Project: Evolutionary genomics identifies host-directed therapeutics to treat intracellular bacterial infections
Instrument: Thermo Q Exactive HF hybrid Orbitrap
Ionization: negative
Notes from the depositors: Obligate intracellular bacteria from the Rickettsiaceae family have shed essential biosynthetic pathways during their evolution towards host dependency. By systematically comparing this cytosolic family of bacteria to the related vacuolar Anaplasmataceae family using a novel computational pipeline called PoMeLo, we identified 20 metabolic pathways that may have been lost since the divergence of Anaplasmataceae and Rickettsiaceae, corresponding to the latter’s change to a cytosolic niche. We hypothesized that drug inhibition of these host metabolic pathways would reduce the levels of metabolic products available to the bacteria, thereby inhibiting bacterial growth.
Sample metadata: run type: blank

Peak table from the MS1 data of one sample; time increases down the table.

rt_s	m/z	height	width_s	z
728	561.3037	2.0e5	31	-
728	682.5708	1.8e5	16	-
728	1283.9334	1.6e5	5	-
728	425.2577	1.4e5	6	-
728	1133.8432	1.3e5	3	-
728	481.4266	1.1e5	3	-
728	389.2739	8.7e4	2	-
729	1014.8249	3.0e5	10	1
729	935.7300	2.8e5	14	-
729	615.5395	2.4e5	14	-
729	1164.9009	2.0e5	9	-
729	1121.8749	1.9e5	13	-
729	850.6371	1.6e5	15	-
729	1163.8956	1.6e5	10	-
729	577.4148	1.5e5	20	-
729	1252.8973	9.3e4	3	-
729	805.6245	2.2e5	18	-
729	1166.8721	1.9e5	13	1
729	622.4776	1.6e5	32	-
729	369.1272	1.6e5	27	-
729	620.4637	1.4e5	7	-
730	1222.9118	2.9e5	9	-
730	1007.7833	1.3e5	4	-
730	1050.8044	1.6e5	9	-
730	1321.0453	1.3e5	6	-
730	519.3485	1.3e5	6	-
730	361.1633	1.2e5	10	-
731	463.3094	1.4e5	23	-
731	465.3053	1.4e5	14	-
731	393.3739	1.0e5	6	-
731	465.3256	2.5e5	35	-
731	495.1396	2.1e5	24	-
731	709.5307	1.6e5	17	-
731	225.9261	1.6e5	32	-
731	383.1435	1.3e5	25	-
731	1188.9332	1.2e5	9	-
731	1293.0253	1.2e5	5	-
731	325.1956	1.4e5	14	-
731	239.0592	1.4e5	4	-
731	607.4586	1.3e5	2	-
732	654.5400	2.6e5	19	-
732	920.7142	2.4e5	10	-
732	581.5268	1.8e5	30	-
732	1211.9198	1.5e5	3	-
732	225.1857	1.2e5	4	-
732	428.8731	8.7e4	3	-
732	280.2362	3.0e5	39	-
732	703.5526	2.5e5	39	-
732	418.3257	2.2e5	19	-
732	1268.8876	1.7e5	14	-
732	231.1234	1.5e5	10	-
732	325.1728	1.4e5	6	-
732	257.9472	8.2e4	3	-
733	1207.9472	2.5e5	10	-
733	1191.9234	2.4e5	14	-
733	445.3537	2.2e5	29	-
733	1308.9590	1.8e5	16	-
733	1206.8811	1.3e5	6	-
733	1174.9182	1.2e5	4	-
733	520.4091	2.3e5	35	-
733	667.5517	1.7e5	28	-
733	1502.1959	1.1e5	4	-
733	319.2306	9.1e4	5	-
734	231.9431	2.7e5	21	-
734	1266.9126	1.6e5	7	-
734	532.4726	1.3e5	26	-
734	390.2944	1.2e5	6	-
734	1057.8739	3.0e5	10	1
734	295.2276	2.6e5	42	-
734	1145.9256	2.1e5	9	1
734	1295.9513	2.0e5	13	-
734	1192.9271	1.7e5	10	-
734	1215.9637	1.6e5	16	-
734	313.2384	1.2e5	17	-
734	341.2062	1.1e5	3	-
734	1259.0539	8.0e4	4	-
734	301.7916	2.9e5	4	-
734	1249.9976	2.2e5	12	-
734	1144.9275	1.7e5	10	-
734	1309.9604	1.6e5	9	-
734	1270.8886	1.3e5	6	-
734	308.2675	1.2e5	10	-
735	1311.9347	1.9e5	6	1
735	1173.9184	1.2e5	3	-
735	1181.8988	1.1e5	5	-
735	388.1615	1.1e5	12	-
735	706.5709	1.0e5	4	-
735	681.5672	2.9e5	42	-
735	516.4059	2.7e5	29	1
735	1099.8808	2.4e5	2	1
735	1098.8780	2.2e5	13	-
735	1248.9295	2.2e5	10	-
735	1265.9098	1.8e5	10	-
735	1294.9486	1.7e5	13	-
735	329.2487	1.4e5	4	-
735	1211.9205	1.2e5	2	-
735	526.2477	1.2e5	3	-
735	295.2640	1.2e5	11	-
735	483.1514	9.1e4	2	-
735	278.1844	8.6e4	4	-
